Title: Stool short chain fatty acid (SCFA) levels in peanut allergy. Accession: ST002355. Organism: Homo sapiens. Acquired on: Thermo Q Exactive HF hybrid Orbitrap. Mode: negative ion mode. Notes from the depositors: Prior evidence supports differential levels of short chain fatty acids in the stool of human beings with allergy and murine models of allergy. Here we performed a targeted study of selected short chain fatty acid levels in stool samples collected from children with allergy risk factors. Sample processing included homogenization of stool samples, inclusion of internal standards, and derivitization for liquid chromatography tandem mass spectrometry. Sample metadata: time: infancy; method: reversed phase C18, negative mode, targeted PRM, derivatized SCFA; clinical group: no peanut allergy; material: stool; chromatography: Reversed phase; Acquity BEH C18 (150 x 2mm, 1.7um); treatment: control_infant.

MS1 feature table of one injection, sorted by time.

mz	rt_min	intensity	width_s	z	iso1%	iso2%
389.1242	6.13	2.2e4	3	-	-	-
421.1351	6.13	1.6e4	3	-	-	-
323.1002	6.13	1.1e4	3	-	-	-
291.0741	6.13	1.1e4	3	-	-	-
234.9343	6.13	8.3e3	25	-	-	-
391.1213	6.13	7.6e3	2	-	-	-
158.8924	6.13	6.2e3	2	-	-	-
199.0021	6.13	5.3e3	7	-	-	-
416.1433	6.13	2.1e4	3	-	-	-
230.7664	6.14	8.8e3	39	-	-	-
263.1504	6.14	8.1e3	44	-	-	-
180.8130	6.14	6.8e3	6	-	-	-
169.0864	6.14	6.6e3	3	-	-	-
377.8582	6.14	8.0e3	26	-	-	-
378.8458	6.14	6.8e3	6	-	-	-
377.8444	6.14	6.3e3	7	-	-	-
354.8969	6.14	6.2e3	3	-	-	-
277.9370	6.14	6.1e3	25	-	-	-
174.9146	6.15	2.4e4	4	-	-	-
235.8619	6.15	1.7e4	10	-	-	-
261.1348	6.15	7.1e3	26	-	-	-
369.9223	6.15	5.8e3	1	-	-	-
264.9097	6.15	5.8e3	2	-	-	-
158.0145	6.15	5.2e3	7	-	-	-
362.9416	6.15	5.0e3	2	-	-	-
199.8992	6.15	1.4e4	3	-	-	-
327.8975	6.15	7.7e3	63	-	-	-
421.8431	6.15	7.5e3	37	-	-	-
405.2251	6.15	6.2e3	2	-	-	-
481.8774	6.15	5.3e3	8	-	-	-
168.9055	6.15	9.8e3	13	-	-	-
339.9113	6.15	7.1e3	4	-	-	-
190.8813	6.15	6.8e3	19	-	-	-
199.0973	6.15	6.7e3	11	-	-	-
356.9415	6.15	5.9e3	13	-	-	-
240.9247	6.15	5.5e3	2	-	-	-
261.8927	6.16	9.2e3	27	-	-	-
257.8195	6.16	7.3e3	61	-	-	-
284.9547	6.16	6.7e3	11	-	-	-
228.9941	6.16	6.0e3	16	-	-	-
